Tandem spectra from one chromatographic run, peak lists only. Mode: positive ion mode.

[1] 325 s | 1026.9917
strong (>30%): 269.003 433.001 515.008 515.027 530.972 678.995 761.014
medium (5-30%): 350.989 433.024 448.982 596.962 596.986 612.958 616.997 678.977 679.054 761.034 779.947 780.941 842.994 843.043 863.014 873.922 882.959 944.958 948.949 949.036

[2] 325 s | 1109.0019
strong (>30%): 268.973 269.008 432.998 433.012 433.030 514.992 515.008 531.001 596.990 612.961 678.988 776.968 842.994 843.043 858.969 944.962 945.040 1007.039 1026.899 1026.958 1026.985 1030.969 1046.995

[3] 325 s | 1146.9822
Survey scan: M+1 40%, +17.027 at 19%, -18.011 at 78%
strong (>30%): 922.975 1004.957 1086.908 1086.973
medium (5-30%): 514.995 736.979 758.930 818.041 818.974 819.018 840.960 900.921 900.972 901.001 901.031 925.055 982.979 983.010 1004.881 1005.019 1026.976 1027.007 1064.872 1064.950 1083.538 1087.047

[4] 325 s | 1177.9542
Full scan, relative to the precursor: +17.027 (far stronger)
strong (>30%): 1013.913 1013.967 1054.944 1095.952 1095.975 1136.959 1137.006
medium (5-30%): 186.999 932.086 972.955 972.986 1013.935 1014.070 1054.899 1054.985 1055.446 1086.931 1096.021 1137.423

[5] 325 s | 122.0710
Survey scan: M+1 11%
strong (>30%): 42.034

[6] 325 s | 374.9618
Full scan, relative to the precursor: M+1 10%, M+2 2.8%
strong (>30%): 128.954

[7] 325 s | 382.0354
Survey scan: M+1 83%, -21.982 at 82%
strong (>30%): 116.048 128.949 156.012 222.981 350.020 364.020

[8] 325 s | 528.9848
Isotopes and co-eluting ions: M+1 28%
strong (>30%): 104.994 118.965 128.951 186.985 268.996 269.021 282.976 282.990 283.021 292.950
medium (5-30%): 189.001 200.977 201.009 292.960 365.031 375.975

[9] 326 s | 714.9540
strong (>30%): 104.991 128.954 186.993 268.994 269.012 292.977
medium (5-30%): 270.015 408.951 408.962 433.009 490.937 490.953 562.904 586.869 586.889 620.981 644.917 668.856 668.903

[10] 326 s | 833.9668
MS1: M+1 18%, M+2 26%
strong (>30%): 186.999 202.958 269.000 284.965 284.979 433.000 668.911 669.896

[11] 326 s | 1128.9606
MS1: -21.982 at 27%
strong (>30%): 800.963 866.951 867.025 882.957 882.987 964.944 1047.002 1128.977
medium (5-30%): 268.987 433.006 515.000 636.959 718.957 784.981 785.009 800.892 801.011 843.033 866.996 882.895 883.012 948.934 948.977 949.021 965.049 975.988 1030.972 1031.003 1031.031 1046.906 1047.024 1047.042

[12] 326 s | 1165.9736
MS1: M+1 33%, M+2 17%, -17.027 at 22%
strong (>30%): 268.998 269.003 919.970 960.967 1001.937 1001.968 1002.004 1002.070 1042.927 1042.981 1043.009 1043.054 1083.924 1083.961 1083.998 1084.017 1124.977
medium (5-30%): 186.985 433.029 514.990 596.968 678.986 920.012 920.038 960.997 1002.035 1002.462 1043.413 1084.517 1125.476

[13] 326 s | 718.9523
strong (>30%): 187.001 292.960 292.972 308.926 374.962 390.938 390.949 390.991 456.976 472.931 472.947 472.999 538.973 554.941 554.961
medium (5-30%): 104.988 128.946 226.982 268.991 374.970 456.958 472.907 494.006 494.065 495.018 554.898 629.135

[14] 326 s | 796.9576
strong (>30%): 186.991 269.003
medium (5-30%): 104.992 128.941 187.995 292.960 374.959 432.985 456.958 490.921 490.934 490.959 515.013 572.934 654.952 673.979 726.918 750.883

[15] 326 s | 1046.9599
strong (>30%): 620.984 702.996 718.935 718.980 784.946 784.985 800.932 800.955 800.987 867.008 882.974 883.008 948.995 964.931 964.987
medium (5-30%): 186.991 268.996 515.006 538.960 538.973 597.013 620.932 620.953 636.938 636.973 702.925 702.969 703.010 785.048 800.892 801.011 801.071 866.922 948.917 965.053 1046.965

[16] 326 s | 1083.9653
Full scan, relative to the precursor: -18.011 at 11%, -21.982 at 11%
strong (>30%): 268.994 878.920 878.949 919.948 920.008 920.034 960.980 961.015 1001.932 1002.013 1042.990
medium (5-30%): 187.001 268.968 350.985 366.991 432.979 433.017 515.006 755.955 755.982 837.994 878.974 879.008 879.445 919.884 920.404 920.485 941.956 961.403 961.429 961.494 1002.400 1002.480 1023.990 1024.040 1042.922

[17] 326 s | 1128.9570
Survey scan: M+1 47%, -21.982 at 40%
strong (>30%): 800.940 882.949 964.931 1030.963 1046.974
medium (5-30%): 268.998 514.984 515.026 636.949 702.947 718.942 784.918 784.973 800.884 800.991 801.003 866.959 866.980 867.000 882.878 883.028 883.070 905.045 948.891 948.938 948.986 949.021 965.044 1030.985 1031.017 1031.057 1047.020 1068.964 1128.958

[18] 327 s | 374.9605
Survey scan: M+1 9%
strong (>30%): 128.952

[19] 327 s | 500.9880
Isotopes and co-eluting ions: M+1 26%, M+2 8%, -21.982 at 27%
strong (>30%): 104.992 128.951 186.993 187.005 254.987 268.992
medium (5-30%): 172.977 254.998 336.978

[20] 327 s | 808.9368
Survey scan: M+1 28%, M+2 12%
strong (>30%): 480.908 562.929 644.933
medium (5-30%): 186.993 268.994 292.956 398.909 620.971 685.959 726.881 726.908 726.946 726.991
weak (<5%): 104.989 128.944 292.972 316.908 316.918 374.941 456.970 515.007 538.945 538.974 561.163 620.933 620.992 727.454

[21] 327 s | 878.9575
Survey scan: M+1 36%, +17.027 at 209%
strong (>30%): 186.995 269.003
medium (5-30%): 104.989 104.995 128.941 128.957 270.000 292.965 351.012 432.998 434.010 490.925 514.979 514.998 515.011 515.042 572.932 620.957 632.931 654.914 654.946 654.982 673.937 673.951 673.988 702.989 714.929 714.955 714.993 715.008 736.941 755.937 755.975 756.002 796.925 796.949

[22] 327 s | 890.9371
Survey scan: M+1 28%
strong (>30%): 562.942 644.929 726.953 808.927
medium (5-30%): 104.995 128.957 186.997 268.994 292.948 398.931 398.945 480.914 562.899 685.926 685.955 727.044 767.918 767.950 809.015

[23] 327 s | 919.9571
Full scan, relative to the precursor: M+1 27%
strong (>30%): 268.996 755.971 796.945 796.981
medium (5-30%): 104.988 186.997 187.011 292.951 292.968 351.007 432.977 433.006 456.958 456.983 510.022 514.998 515.020 538.994 591.998 620.957 673.966 673.984 714.936 714.966 715.000 756.002 756.068 756.416 756.443 756.485 796.882 837.926 837.975 838.008 914.898

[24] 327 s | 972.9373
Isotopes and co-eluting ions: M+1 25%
strong (>30%): 644.951 726.946 808.947 890.957
medium (5-30%): 269.006 480.926 480.948 515.011 562.909 644.926 726.878 767.930 809.011 849.891 849.936 891.032 972.928
weak (<5%): 186.988 268.971 282.972 806.419 849.997 850.436 891.431 912.982 931.906 931.949

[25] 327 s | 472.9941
strong (>30%): 62.982 144.923 144.990 226.991
medium (5-30%): 104.997 128.951 128.956 186.989 227.029 227.050 268.985 269.001

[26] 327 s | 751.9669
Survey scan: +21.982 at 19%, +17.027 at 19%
strong (>30%): 104.991 120.958 186.993 202.966 268.989 269.015 282.976 284.951 284.968 292.968 424.044 448.973 505.880 505.899 506.025 587.858 587.885 587.909 588.065 726.946 742.900

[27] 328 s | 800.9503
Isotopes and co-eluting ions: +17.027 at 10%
strong (>30%): 308.926 374.971 390.925 390.942 456.983 472.914 472.923 472.944 538.990 554.939 620.985 636.946 718.947
medium (5-30%): 186.993 268.996 292.956 308.956 374.949 456.943 472.960 538.955 554.889 554.982 620.957 636.904 636.992

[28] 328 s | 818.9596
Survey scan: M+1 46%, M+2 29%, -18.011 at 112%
strong (>30%): 268.985 269.001 408.949 408.968 432.986 490.957 490.994 572.928 572.952 572.969
medium (5-30%): 186.989 326.046 408.929 449.009 515.039 594.942 654.949 654.982 668.901 676.931 784.955

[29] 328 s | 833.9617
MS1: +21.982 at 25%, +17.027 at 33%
strong (>30%): 186.988 202.964 202.984 268.999 269.019 284.970 433.003 530.979 586.887 586.907 587.881 668.865 669.879 669.904 726.927 751.855

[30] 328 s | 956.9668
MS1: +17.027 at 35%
strong (>30%): 268.999 284.966 432.986 433.003 612.985
medium (5-30%): 202.966 202.984 269.012 284.984 448.955 464.929 514.982 515.020 530.972 612.951 628.921 695.005 710.978 711.098 785.002 792.952 792.975 833.876 866.965 882.963 897.369

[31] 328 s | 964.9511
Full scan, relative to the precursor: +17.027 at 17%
strong (>30%): 554.942 636.936 702.989 718.943 784.979 800.945 882.947 882.988
medium (5-30%): 186.997 269.001 300.937 350.994 390.953 432.992 433.012 456.989 472.917 514.988 538.951 538.977 539.000 554.962 620.908 620.947 620.971 621.006 636.975 636.989 702.930 800.893 801.009 866.956 866.998 882.863 883.022 964.954

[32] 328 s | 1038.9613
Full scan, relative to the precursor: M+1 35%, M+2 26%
strong (>30%): 186.982 187.003 268.985 269.001 284.963 284.977 350.999 366.960 432.974 433.015 448.970 464.950 514.982 515.014 516.038 528.950 530.969 530.992 546.990 597.021 612.982 636.982 695.009 710.929 710.970 711.098 733.062 776.979 784.963 792.971 800.949 800.973 814.973 815.029 867.002 874.956

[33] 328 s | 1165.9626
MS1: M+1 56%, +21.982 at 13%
strong (>30%): 269.008 960.960 1001.934 1001.970 1002.001 1042.943 1042.992 1083.926 1083.987 1084.033
medium (5-30%): 186.993 269.019 432.980 433.003 433.027 784.990 919.937 919.963 920.457 960.921 1002.019 1002.046 1002.459 1002.508 1039.691 1042.906 1043.033 1043.424 1043.464 1053.890 1083.903 1084.412 1084.500 1094.886 1105.901 1125.035

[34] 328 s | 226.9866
strong (>30%): 62.984

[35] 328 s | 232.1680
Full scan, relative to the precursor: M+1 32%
strong (>30%): 161.080 232.169
medium (5-30%): 118.062 133.089 160.062 160.085

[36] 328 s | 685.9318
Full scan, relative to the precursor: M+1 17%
strong (>30%): 128.949 186.994 269.001
medium (5-30%): 104.987 269.017 292.963 358.027 358.046 358.077 438.904 462.010 481.941 521.935 538.971 544.007 586.888 610.834 668.883 668.912

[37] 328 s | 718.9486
strong (>30%): 292.951 308.929 308.951 390.928 390.948 472.945 554.943
medium (5-30%): 104.987 128.956 144.918 160.032 186.986 268.985 292.987 294.960 308.969 374.958 391.011 456.953 472.972 538.919 538.945 554.893 554.920 554.969 636.894

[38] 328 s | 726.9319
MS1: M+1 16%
strong (>30%): 316.916 398.931 480.936 562.943
medium (5-30%): 104.995 128.954 186.994 268.999 292.956 644.923

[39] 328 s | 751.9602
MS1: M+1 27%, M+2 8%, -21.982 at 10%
strong (>30%): 187.003 202.972 269.001 284.971 433.007 505.880 587.879
medium (5-30%): 104.988 120.963 128.951 186.982 202.960 284.985 292.951 326.041 374.944 480.902 506.042 588.069 610.032 726.909

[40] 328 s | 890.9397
strong (>30%): 562.926 644.919 726.905 726.943 808.903 808.935
medium (5-30%): 186.994 268.994 480.890 480.915 480.942 767.911 767.943 849.912 890.941
weak (<5%): 187.003 187.015 284.985 292.973 316.918 398.906 398.917 514.998 645.001 645.112 685.919 685.934 685.956 727.041 768.476

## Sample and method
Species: Homo sapiens
MS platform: ABI Sciex 6600 TripleTOF
Strain: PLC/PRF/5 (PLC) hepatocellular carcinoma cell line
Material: Cultured cells
Genotype: circLARP2 knockout
Run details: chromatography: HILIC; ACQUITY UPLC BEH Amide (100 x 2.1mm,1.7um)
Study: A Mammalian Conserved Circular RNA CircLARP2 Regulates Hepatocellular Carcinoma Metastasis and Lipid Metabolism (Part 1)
